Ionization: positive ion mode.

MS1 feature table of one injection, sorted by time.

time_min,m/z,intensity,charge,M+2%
15.53,498.510,3.6e1,1,-
15.53,595.610,3.3e1,-,-
15.53,715.209,1.6e1,-,-
15.53,681.707,1.0e1,-,-
15.54,608.628,5.2e1,-,-
15.54,616.588,4.5e1,-,-
15.54,245.887,4.4e1,-,-
15.54,662.667,3.7e1,-,-
15.54,577.554,3.0e1,-,-
15.54,633.621,3.0e1,-,-
15.54,656.627,2.7e1,-,-
15.54,584.516,2.2e1,-,-
15.54,401.299,1.3e1,-,-
15.54,705.761,8.1e0,-,-
15.55,609.621,3.3e1,-,-
15.55,631.604,3.0e1,-,-
15.55,690.707,2.7e1,-,-
15.55,484.495,2.6e1,-,-
15.55,453.793,2.4e1,-,-
15.55,110.021,1.6e1,-,-
15.55,313.914,1.4e1,-,-
15.55,102.513,1.2e1,-,-
15.56,510.517,4.9e1,1,-
15.56,630.610,3.7e1,-,-
15.56,535.520,3.3e1,-,-
15.56,113.968,1.4e1,-,-
15.57,549.527,2.2e1,-,-
15.57,504.465,1.9e1,-,-
15.57,341.280,1.2e1,-,-
15.58,650.669,5.8e1,-,-
15.58,626.656,3.2e1,-,-
15.58,103.959,2.7e1,-,-
15.58,527.547,2.6e1,-,-
15.58,514.549,1.6e1,-,-
15.58,701.670,1.5e1,-,-
15.59,596.616,5.0e1,-,-
15.59,186.985,4.7e1,-,-
15.59,574.537,4.5e1,-,-
15.59,549.539,2.8e1,-,-
15.59,492.474,2.1e1,-,-
15.59,357.278,2.0e1,-,-
15.59,682.634,2.0e1,-,-
15.59,703.694,1.8e1,-,-
15.59,499.523,1.3e1,-,-
15.59,438.402,1.3e1,-,-
15.59,178.997,1.2e1,-,-
15.59,186.988,4.5e1,-,-
15.59,660.647,4.5e1,-,-
15.59,624.649,4.3e1,-,-
15.59,579.587,3.6e1,-,-
15.59,647.629,3.3e1,-,-
15.59,539.547,3.2e1,-,-
15.59,244.892,2.0e1,-,-
15.59,124.970,1.7e1,-,-
15.59,172.987,8.1e0,-,-
15.60,610.636,5.7e1,-,-
15.60,656.618,3.4e1,-,-
15.60,623.645,3.4e1,-,-
15.60,676.677,3.2e1,-,-
15.60,528.545,2.9e1,-,-
15.60,617.585,2.6e1,-,-
15.60,583.600,2.5e1,-,-
15.60,519.478,2.0e1,-,-
15.60,691.712,1.5e1,-,-
15.61,644.620,4.5e1,-,-
15.61,659.642,2.6e1,-,-
15.61,633.604,2.4e1,-,-
15.61,597.632,2.3e1,-,-
15.61,684.636,2.2e1,-,-
15.61,556.595,2.0e1,-,-
15.61,494.825,1.8e1,-,-
15.62,590.583,5.7e1,-,-
15.62,618.615,4.8e1,-,-
15.62,526.541,4.6e1,-,-
15.62,638.657,4.5e1,-,-
15.62,553.566,3.7e1,-,-
15.62,336.308,1.1e1,-,-
15.62,171.148,9.1e0,-,-
15.63,594.601,6.2e1,-,-
15.63,602.581,4.7e1,-,-
15.63,589.558,3.4e1,-,-
15.63,141.957,2.2e1,-,-
15.63,685.659,1.6e1,-,-
15.64,537.532,3.5e1,-,-
15.64,611.628,2.9e1,-,-
15.64,142.991,2.5e1,-,-
15.64,486.510,2.0e1,-,-
15.64,548.531,6.5e1,-,-
15.64,182.968,5.4e1,-,-
15.64,506.473,2.9e1,-,-
15.64,535.509,2.7e1,-,-
15.64,480.458,2.6e1,1,-
15.65,567.571,3.9e1,-,-
15.65,577.561,3.9e1,-,-
15.65,652.671,3.7e1,-,-
15.65,586.548,3.0e1,1,-
15.65,521.494,2.5e1,-,-
15.65,687.683,2.0e1,-,-
15.65,504.474,1.4e1,-,-
15.66,630.607,4.2e1,-,-
15.66,680.695,3.2e1,-,-
15.66,688.695,3.0e1,-,-
15.66,165.996,2.9e1,-,-
15.66,542.575,2.7e1,-,-
15.66,626.566,2.7e1,-,-
15.66,138.986,2.6e1,-,-
15.66,705.716,1.5e1,-,-
15.67,524.522,5.9e1,-,-
15.67,632.625,5.6e1,1,-
15.67,551.549,3.9e1,-,-
15.67,643.609,3.0e1,-,-
15.67,664.552,1.5e1,-,-
15.67,619.456,9.1e0,-,-
15.68,634.631,4.9e1,-,-
15.68,651.659,3.9e1,-,-
15.68,666.688,3.6e1,-,-
15.68,114.019,1.8e1,-,-
15.69,634.641,6.3e1,1,-
15.69,636.654,6.3e1,-,-
15.69,648.658,5.3e1,-,-
15.69,429.409,4.8e1,-,-
15.69,508.497,4.5e1,-,-
15.69,712.702,1.8e1,-,-
15.69,507.480,1.6e1,-,-
15.69,710.676,1.6e1,-,-
15.69,744.726,1.1e1,-,-
15.70,579.573,3.9e1,-,-
15.70,575.537,3.8e1,-,-
15.70,691.693,2.2e1,-,-
15.70,927.256,2.1e1,-,-
15.70,663.488,1.6e1,-,-
15.70,528.421,1.4e1,-,-
15.70,124.969,9.1e0,-,-
15.70,522.513,4.9e1,-,-
15.70,560.526,4.8e1,-,-
15.70,551.541,4.4e1,-,-
15.70,565.557,4.2e1,-,-
15.70,567.581,4.1e1,-,-
15.70,649.652,3.5e1,-,-
15.70,556.589,3.1e1,-,-
15.70,492.468,2.4e1,-,-
15.70,654.626,2.3e1,-,-
15.70,689.683,2.3e1,-,-
15.70,598.645,1.9e1,-,-
15.71,609.628,4.6e1,-,-
15.71,186.987,3.8e1,-,-
15.71,563.549,3.6e1,-,-
15.71,532.494,3.3e1,-,-
15.71,647.635,3.2e1,-,-
15.71,138.977,1.9e1,-,-
15.71,513.533,1.4e1,-,-
15.72,581.598,4.9e1,-,-
15.72,223.995,4.1e1,-,-
15.72,603.580,3.8e1,-,-
15.72,570.609,2.5e1,-,-
15.73,536.535,6.0e1,-,-
15.73,702.681,3.0e1,-,-
15.73,841.539,2.7e1,-,-
15.73,599.555,1.7e1,-,-
15.73,507.485,1.6e1,-,-
15.73,100.961,1.6e1,-,-
15.73,693.725,1.5e1,-,-
15.73,335.282,1.1e1,-,-
15.73,627.676,1.0e1,-,-
15.74,284.922,3.9e1,-,-
15.74,589.566,3.5e1,-,-
15.74,541.567,3.3e1,-,-
15.74,597.624,2.6e1,-,-
15.74,244.899,1.4e1,-,-
15.74,117.962,1.3e1,-,-
15.75,648.645,5.7e1,-,-
15.75,540.564,5.6e1,-,-
15.75,245.890,4.1e1,-,-
15.75,573.521,3.0e1,-,-
15.75,651.678,2.6e1,-,-
15.75,553.567,5.1e1,-,-
15.75,520.501,4.4e1,-,-
15.75,676.696,4.4e1,-,-
15.75,591.571,3.9e1,-,-
15.75,642.607,3.0e1,-,-
15.75,656.615,3.0e1,-,-
15.75,527.533,2.7e1,-,-
15.75,101.009,2.5e1,-,-
15.75,518.468,2.0e1,-,-
15.75,273.164,8.1e0,-,-
15.76,339.348,5.1e1,-,-
15.76,574.543,4.7e1,-,-
15.76,602.572,4.7e1,-,-
15.76,631.609,3.7e1,-,-
15.76,615.560,3.2e1,-,-
15.76,672.655,3.1e1,-,-
15.76,682.662,2.9e1,-,-
15.76,535.517,2.8e1,-,-
15.76,715.214,2.4e1,-,-
15.76,751.542,2.1e1,-,-
15.76,671.637,1.9e1,-,-
15.77,562.540,5.9e1,-,-
15.77,532.505,3.3e1,-,-
15.77,561.525,3.1e1,-,-
15.77,103.957,2.4e1,-,-
15.77,487.373,2.4e1,-,-
15.77,505.441,1.2e1,-,-
15.77,737.681,8.3e0,-,-
15.78,588.558,6.2e1,-,-
15.78,141.987,5.7e1,-,-
15.78,565.552,4.7e1,-,-
15.78,658.630,3.9e1,-,-
15.78,551.555,3.8e1,-,-
15.78,686.668,3.5e1,-,-
15.78,145.961,3.5e1,-,-
15.78,147.947,1.3e1,-,-
15.78,709.507,1.2e1,-,-
15.79,582.602,6.0e1,-,-
15.79,579.577,5.2e1,-,-
15.79,510.516,4.8e1,1,-
15.79,652.690,4.5e1,-,-
15.79,637.649,3.7e1,-,-
15.79,533.489,2.6e1,-,-
15.79,497.505,2.4e1,-,-
15.79,716.705,2.3e1,-,-
15.79,470.481,2.3e1,-,-
15.79,137.971,1.2e1,-,-
15.80,354.204,3.7e1,-,-
15.80,563.549,3.7e1,-,-
15.80,525.527,3.1e1,-,-
15.80,546.522,2.8e1,-,-
15.80,396.236,2.6e1,-,-
15.80,142.994,2.1e1,-,-
15.80,399.316,2.0e1,-,-
15.80,492.472,1.8e1,-,-
15.80,602.584,5.8e1,-,-
15.80,616.587,5.6e1,1,-
15.80,596.617,5.6e1,-,-
15.80,650.677,5.5e1,-,-
15.80,397.226,3.9e1,-,-
15.80,639.657,3.4e1,-,-
15.80,547.517,3.2e1,-,-
15.80,684.650,2.7e1,-,-
15.80,653.683,2.5e1,-,-
15.80,401.301,1.9e1,-,-
15.80,102.089,1.5e1,-,-
15.81,588.568,6.2e1,-,-
15.81,619.605,4.7e1,-,-
15.81,601.565,3.4e1,-,-
15.81,661.661,3.4e1,-,-
15.81,570.598,2.8e1,-,-
15.81,698.644,2.5e1,-,-
15.81,927.253,2.1e1,-,-
15.81,138.982,1.8e1,-,-
15.81,721.729,1.5e1,-,-
15.82,591.578,5.2e1,-,-
15.82,664.688,5.1e1,-,-
15.82,593.590,5.1e1,-,-
15.82,662.665,5.1e1,-,-
15.82,549.524,3.0e1,-,-
15.82,579.439,8.1e0,-,-
15.83,644.612,4.6e1,-,-
15.83,586.548,3.8e1,-,-
15.83,688.686,3.5e1,-,-
15.83,702.681,3.1e1,-,-
15.83,528.564,2.4e1,-,-
15.83,357.261,2.3e1,-,-
15.83,571.522,2.1e1,-,-
15.84,536.529,6.5e1,-,-
15.84,526.538,5.3e1,-,-
15.84,678.700,3.8e1,-,-
15.84,700.697,1.9e1,-,-
15.84,499.520,1.6e1,-,-
15.84,286.913,1.4e1,-,-
15.84,543.583,1.3e1,-,-
15.85,610.636,6.1e1,-,-
15.85,676.681,5.1e1,-,-
15.85,512.524,4.5e1,-,-
15.85,674.674,4.5e1,-,-
15.85,496.506,3.4e1,-,-
15.85,539.546,3.2e1,-,-
15.85,643.596,2.7e1,-,-
15.85,464.416,1.5e1,-,-
15.86,562.539,6.1e1,-,-
15.86,496.490,5.3e1,-,-
15.86,223.993,3.6e1,-,-
15.86,611.631,2.9e1,-,-
15.86,714.694,2.6e1,-,-
15.86,335.293,1.1e1,-,-
15.86,522.509,5.1e1,-,-
15.86,635.632,4.5e1,-,-
15.86,595.605,4.5e1,-,-
15.86,647.645,3.7e1,-,-
15.86,690.704,3.5e1,-,-
15.86,671.626,2.2e1,-,-
15.86,415.302,1.2e1,-,-
15.87,648.655,6.0e1,-,-
15.87,505.454,1.6e1,-,-
15.88,602.576,6.5e1,-,-
15.88,551.537,4.8e1,-,-
15.88,681.722,2.2e1,-,-
15.88,541.556,2.1e1,-,-
15.88,513.534,1.9e1,-,-
15.88,716.217,1.5e1,-,-
15.89,636.657,6.0e1,-,-
15.89,660.647,4.6e1,-,-
15.89,630.602,3.8e1,-,-
15.89,494.476,3.7e1,-,-
15.89,561.525,3.0e1,-,-
15.90,524.521,6.4e1,-,-
15.90,182.968,3.9e1,-,-
15.90,115.969,2.2e1,-,-
15.90,136.027,1.8e1,-,-
15.90,413.269,1.8e1,-,-
15.90,429.323,1.7e1,-,-
15.90,383.327,1.7e1,-,-
15.90,663.467,1.5e1,-,-
15.90,228.196,9.1e0,-,-
15.91,646.635,6.3e1,-,-
15.91,678.684,4.2e1,-,-
15.91,546.510,4.0e1,-,-
15.91,605.588,3.9e1,-,-
15.91,603.571,3.6e1,-,-
15.91,527.549,2.3e1,-,-
15.91,511.504,2.0e1,-,-
15.91,607.599,4.8e1,-,-
15.91,609.631,4.6e1,-,-
15.91,549.533,4.5e1,-,-
15.91,555.572,3.0e1,-,-
15.91,696.646,2.0e1,-,-
15.91,286.918,1.0e1,-,-
15.92,576.566,5.9e1,-,-
15.92,638.669,5.5e1,-,-
15.92,182.192,4.1e1,-,-
15.92,537.523,3.5e1,-,-
15.92,631.605,3.5e1,-,-
15.92,572.534,3.4e1,-,-
15.92,509.484,2.8e1,-,-
15.92,626.584,2.7e1,-,-
15.92,535.510,2.6e1,-,-
15.92,718.724,2.4e1,-,-
15.92,716.732,1.8e1,-,-
15.92,685.639,1.8e1,-,-
15.92,464.433,1.3e1,-,-
15.92,124.091,9.1e0,-,-
15.93,661.643,3.4e1,-,-
15.93,707.739,1.6e1,-,-
15.93,507.468,1.4e1,-,-
15.94,616.581,6.3e1,-,-
15.94,610.625,6.1e1,-,-
15.94,621.623,5.0e1,-,-
15.94,628.589,4.2e1,-,-
15.94,563.536,3.8e1,-,-
15.94,656.611,3.6e1,-,-
15.94,245.888,2.9e1,-,-
15.94,521.504,2.8e1,-,-
15.94,675.656,2.3e1,-,-
15.94,717.696,1.9e1,-,-
15.94,543.574,1.8e1,-,-
15.94,453.787,1.5e1,-,-
15.94,166.001,1.4e1,-,-
15.94,501.418,1.3e1,-,-
15.95,652.684,4.2e1,-,-
15.95,643.613,2.6e1,-,-
15.95,101.013,2.0e1,-,-
15.95,713.678,1.5e1,-,-
15.96,522.518,5.0e1,-,-
15.96,662.672,4.8e1,-,-
15.96,520.493,3.7e1,-,-
15.96,544.492,2.0e1,-,-
15.96,740.715,1.5e1,-,-
15.97,144.984,6.5e1,-,-
15.97,496.494,3.5e1,-,-
15.97,514.550,2.1e1,-,-
15.97,441.333,1.7e1,-,-
15.97,658.626,4.5e1,1,-
15.97,663.673,3.7e1,-,-
15.97,558.505,2.7e1,-,-
15.97,615.562,2.4e1,-,-
15.97,357.269,2.4e1,-,-
15.97,708.749,2.0e1,-,-
15.97,715.704,1.9e1,-,-
15.97,750.757,1.6e1,-,-
15.97,716.219,1.1e1,-,-
15.98,588.560,5.4e1,-,-
15.98,526.531,5.3e1,-,-
15.98,619.595,3.9e1,-,-
15.98,507.472,2.2e1,-,-
15.98,507.290,1.2e1,-,-
15.98,499.521,1.1e1,-,-
15.98,766.689,1.1e1,-,-
15.99,610.635,6.4e1,1,-
15.99,623.633,5.0e1,-,-
15.99,140.997,4.8e1,-,-
15.99,647.646,3.3e1,-,-
15.99,535.504,3.2e1,-,-
15.99,675.672,3.1e1,-,-
15.99,575.529,2.8e1,-,-
15.99,665.692,2.7e1,-,-
16.00,644.620,5.5e1,-,-
16.00,698.675,2.6e1,-,-
16.00,103.960,2.2e1,-,-
16.00,355.284,1.4e1,-,-
16.00,341.276,1.3e1,-,-
16.00,436.374,1.3e1,-,-
